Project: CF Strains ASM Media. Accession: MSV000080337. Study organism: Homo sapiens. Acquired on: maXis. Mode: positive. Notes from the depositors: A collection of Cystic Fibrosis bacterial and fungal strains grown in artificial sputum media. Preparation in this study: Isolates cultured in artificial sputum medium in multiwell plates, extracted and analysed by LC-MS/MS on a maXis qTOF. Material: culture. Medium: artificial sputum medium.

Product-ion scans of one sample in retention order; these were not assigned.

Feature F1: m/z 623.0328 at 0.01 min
245.936: 9.4 | 287.952: 8.5 | 331.956: 15.5 | 393.971: 23.6 | 395.966: 8.6 | 413.980: 13.7 | 415.971: 10.3 | 455.986: 22.1 | 475.994: 13.3 | 477.989: 41.2 | 540.006: 100.0 | 541.008: 24.4 | 558.018: 22.6 | 623.033: 95.6

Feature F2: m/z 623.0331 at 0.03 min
269.937: 7.9 | 331.953: 10.9 | 336.950: 7.6 | 352.941: 7.4 | 353.951: 9.2 | 393.974: 25.4 | 415.972: 13.4 | 455.989: 14.2 | 475.996: 15.6 | 477.990: 42.4 | 540.008: 100.0 | 541.014: 11.9 | 558.016: 35.8 | 623.030: 88.9

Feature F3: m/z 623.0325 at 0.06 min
125.992: 12.8 | 331.956: 20.5 | 351.958: 13.6 | 353.956: 12.6 | 393.971: 27.5 | 413.977: 12.5 | 415.974: 14.5 | 455.986: 23.2 | 475.992: 29.8 | 477.990: 37.3 | 540.007: 86.4 | 541.008: 15.8 | 558.017: 29.8 | 623.032: 100.0

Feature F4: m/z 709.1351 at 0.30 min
88.113: 10.5 | 90.090: 3.6 | 112.896: 13.8 | 114.893: 6.7 | 165.989: 3.8 | 175.000: 4.3 | 176.017: 5.4 | 352.024: 3.8 | 458.060: 3.9 | 539.999: 4.8 | 621.971: 3.8 | 622.032: 100.0 | 623.038: 24.0 | 624.035: 4.5

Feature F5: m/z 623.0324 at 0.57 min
290.928: 7.3 | 331.955: 12.3 | 351.963: 8.8 | 352.942: 8.8 | 393.970: 17.4 | 413.977: 16.1 | 415.971: 14.3 | 455.988: 15.1 | 475.993: 27.3 | 477.990: 33.7 | 540.006: 100.0 | 541.005: 10.5 | 558.015: 28.7 | 623.033: 68.1

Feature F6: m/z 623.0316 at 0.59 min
289.944: 10.2 | 331.955: 16.0 | 351.964: 11.4 | 352.941: 10.6 | 393.971: 18.3 | 413.976: 17.7 | 415.976: 17.9 | 455.990: 18.2 | 475.994: 24.4 | 477.990: 33.8 | 540.006: 100.0 | 541.005: 19.6 | 558.016: 43.2 | 623.032: 89.0

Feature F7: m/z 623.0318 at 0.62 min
289.944: 9.7 | 290.006: 6.1 | 331.957: 7.8 | 393.974: 9.4 | 413.974: 9.7 | 415.974: 10.1 | 455.989: 19.4 | 457.981: 7.7 | 475.996: 25.2 | 477.990: 30.5 | 540.007: 92.7 | 541.008: 8.7 | 558.015: 28.0 | 623.032: 100.0

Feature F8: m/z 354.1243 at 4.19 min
52.990: 13.0 | 155.065: 12.6 | 157.074: 12.1 | 164.979: 10.9 | 181.072: 11.7 | 182.078: 12.8 | 194.053: 11.9 | 196.121: 14.4 | 209.078: 16.4 | 227.183: 11.3 | 232.023: 11.3 | 237.067: 100.0 | 274.088: 13.2 | 306.185: 11.3

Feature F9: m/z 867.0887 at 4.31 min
135.008: 10.8 | 140.067: 13.6 | 244.066: 11.6 | 246.067: 100.0 | 247.072: 12.1 | 295.145: 12.1 | 344.984: 17.7 | 355.077: 14.4 | 445.952: 11.2 | 476.315: 11.4 | 489.023: 10.8 | 644.011: 50.9 | 645.011: 12.3 | 646.041: 11.4

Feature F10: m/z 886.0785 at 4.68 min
134.001: 13.0 | 166.171: 13.9 | 269.167: 12.4 | 319.012: 9.5 | 351.170: 10.9 | 371.133: 12.0 | 434.959: 12.8 | 480.070: 11.1 | 526.504: 10.3 | 616.812: 11.3 | 644.011: 100.0 | 645.013: 24.6 | 711.976: 12.0 | 845.774: 9.9

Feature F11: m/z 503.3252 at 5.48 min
121.144: 6.3 | 151.008: 7.4 | 159.076: 6.6 | 170.992: 6.6 | 176.170: 7.8 | 202.104: 6.6 | 235.973: 7.8 | 244.169: 77.9 | 245.174: 45.2 | 257.098: 6.6 | 260.165: 100.0 | 261.167: 28.2 | 281.086: 6.5 | 322.041: 6.2

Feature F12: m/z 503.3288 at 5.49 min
128.107: 7.0 | 153.113: 8.0 | 159.067: 6.8 | 199.993: 7.2 | 221.976: 8.7 | 224.012: 6.9 | 231.082: 7.3 | 244.169: 100.0 | 245.174: 16.1 | 260.164: 82.0 | 261.170: 15.5 | 262.173: 9.7 | 393.984: 6.9 | 396.842: 7.1

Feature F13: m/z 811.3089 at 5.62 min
200.102: 5.4 | 263.151: 6.0 | 383.983: 6.2 | 391.140: 5.3 | 409.156: 11.3 | 421.230: 5.3 | 425.135: 100.0 | 425.215: 5.0 | 426.138: 14.2 | 427.140: 11.7 | 637.048: 5.1 | 667.975: 4.7 | 695.990: 5.5 | 716.976: 4.8

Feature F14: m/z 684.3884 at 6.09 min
82.042: 2.3 | 140.828: 2.3 | 268.169: 19.1 | 269.169: 6.8 | 270.185: 100.0 | 271.188: 19.4 | 272.194: 4.8 | 273.022: 3.3 | 437.191: 10.9 | 438.211: 2.8 | 622.031: 2.2

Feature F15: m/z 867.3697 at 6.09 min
339.244: 2.4 | 437.194: 3.9 | 438.198: 7.1 | 451.835: 2.3 | 453.167: 100.0 | 453.279: 2.0 | 454.169: 31.3 | 455.111: 2.1 | 455.169: 12.1 | 456.159: 3.4

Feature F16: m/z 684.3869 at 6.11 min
149.886: 5.0 | 174.089: 4.8 | 260.966: 5.2 | 268.168: 22.1 | 269.175: 23.0 | 270.048: 5.0 | 270.185: 100.0 | 271.187: 24.5 | 273.196: 5.3 | 437.197: 14.0 | 438.193: 6.7 | 439.206: 6.4 | 622.045: 5.1 | 623.176: 5.6

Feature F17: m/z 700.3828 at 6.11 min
99.986: 8.0 | 184.078: 10.9 | 284.204: 7.0 | 285.835: 7.1 | 286.180: 100.0 | 286.275: 7.0 | 287.183: 27.9 | 302.999: 7.1 | 320.092: 9.0 | 405.970: 8.0 | 437.195: 33.7 | 438.194: 10.6 | 471.170: 7.9 | 530.877: 9.1

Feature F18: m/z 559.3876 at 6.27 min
98.983: 5.5 | 101.057: 5.7 | 159.063: 4.7 | 202.239: 5.4 | 215.128: 4.7 | 270.184: 25.7 | 271.187: 4.6 | 272.201: 100.0 | 273.201: 25.7 | 288.128: 4.7 | 288.196: 67.7 | 289.199: 12.1 | 376.891: 4.5 | 383.161: 4.7

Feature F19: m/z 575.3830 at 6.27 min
102.092: 7.5 | 135.114: 8.2 | 169.087: 8.2 | 237.196: 7.5 | 264.271: 10.2 | 285.206: 7.8 | 288.195: 100.0 | 289.201: 15.3 | 290.206: 13.0 | 302.314: 8.9 | 319.058: 7.6 | 423.133: 7.5 | 500.794: 8.6 | 546.917: 8.5

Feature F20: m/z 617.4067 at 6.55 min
79.053: 20.4 | 105.983: 21.6 | 125.024: 23.1 | 198.077: 20.7 | 267.932: 18.2 | 303.194: 17.9 | 320.197: 100.0 | 321.198: 48.6 | 393.975: 25.2 | 395.971: 18.2 | 477.993: 19.2 | 499.181: 18.5 | 540.008: 86.9 | 558.012: 27.3

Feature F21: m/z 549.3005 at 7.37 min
72.022: 8.9 | 81.067: 8.4 | 104.993: 9.0 | 137.056: 12.0 | 233.113: 15.4 | 235.125: 8.3 | 371.167: 8.6 | 379.171: 100.0 | 380.168: 14.0 | 381.179: 10.8 | 396.141: 8.3 | 475.998: 9.9 | 529.358: 10.2 | 547.657: 9.2

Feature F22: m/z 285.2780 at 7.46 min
93.072: 19.4 | 102.044: 12.2 | 117.059: 12.2 | 143.071: 12.6 | 146.060: 15.7 | 147.069: 25.3 | 175.063: 100.0 | 186.059: 41.8 | 187.059: 15.7 | 188.068: 34.1 | 198.085: 12.0 | 199.057: 12.4 | 200.077: 21.9 | 205.920: 12.4

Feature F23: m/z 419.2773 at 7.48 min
45.036: 13.6 | 110.975: 11.9 | 113.053: 11.7 | 116.059: 14.9 | 124.138: 11.9 | 124.955: 10.4 | 166.923: 11.9 | 167.030: 12.1 | 177.129: 13.9 | 181.082: 12.8 | 185.133: 15.6 | 201.088: 13.9 | 288.236: 11.7 | 419.277: 100.0

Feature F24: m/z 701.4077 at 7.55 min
129.055: 15.5 | 184.072: 71.5 | 185.076: 11.2 | 212.129: 10.4 | 315.107: 20.4 | 316.117: 9.2 | 323.252: 9.4 | 345.237: 11.0 | 409.291: 54.2 | 410.293: 9.3 | 503.247: 13.1 | 555.355: 12.5 | 639.484: 13.3 | 701.410: 100.0

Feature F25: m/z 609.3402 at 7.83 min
123.047: 17.1 | 167.018: 11.3 | 184.075: 23.5 | 184.101: 12.7 | 208.128: 11.5 | 271.196: 9.9 | 296.201: 10.9 | 311.272: 10.4 | 313.142: 11.1 | 313.226: 10.9 | 328.263: 10.4 | 481.099: 10.6 | 607.318: 13.1 | 609.338: 100.0

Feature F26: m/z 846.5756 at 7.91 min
157.119: 9.4 | 177.984: 9.9 | 184.074: 100.0 | 185.072: 16.0 | 253.120: 11.7 | 309.012: 12.0 | 377.268: 33.3 | 377.320: 11.0 | 439.435: 10.4 | 553.324: 9.7 | 661.620: 15.1 | 662.617: 10.8 | 662.693: 9.5 | 807.991: 10.8

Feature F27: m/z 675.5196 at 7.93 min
120.081: 9.1 | 175.037: 9.8 | 319.269: 10.1 | 321.010: 9.1 | 321.240: 100.0 | 322.247: 27.1 | 322.271: 20.5 | 323.288: 9.8 | 377.266: 45.4 | 377.324: 9.4 | 378.268: 15.4 | 394.371: 10.4 | 535.385: 9.3 | 577.309: 11.2

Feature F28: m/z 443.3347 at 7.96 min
109.098: 13.8 | 180.077: 10.6 | 197.080: 7.6 | 223.075: 9.1 | 224.137: 7.6 | 279.964: 9.7 | 280.313: 8.7 | 300.286: 10.8 | 310.306: 9.1 | 337.179: 10.2 | 355.238: 9.3 | 377.297: 8.7 | 385.301: 5.3 | 443.335: 100.0

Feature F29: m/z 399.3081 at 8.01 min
109.102: 10.4 | 117.070: 13.2 | 125.010: 10.2 | 133.971: 10.7 | 171.143: 10.4 | 201.068: 8.7 | 249.258: 10.0 | 273.026: 10.0 | 296.307: 9.7 | 313.364: 10.2 | 343.118: 9.7 | 343.224: 14.2 | 371.972: 9.2 | 399.308: 100.0

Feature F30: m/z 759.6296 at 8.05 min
184.074: 100.0 | 185.075: 13.3 | 187.143: 9.9 | 200.944: 9.2 | 203.108: 11.1 | 204.090: 8.6 | 221.112: 8.5 | 347.155: 10.4 | 434.250: 9.2 | 474.169: 8.1 | 602.422: 10.2 | 605.558: 8.6 | 617.521: 8.1 | 737.496: 8.8
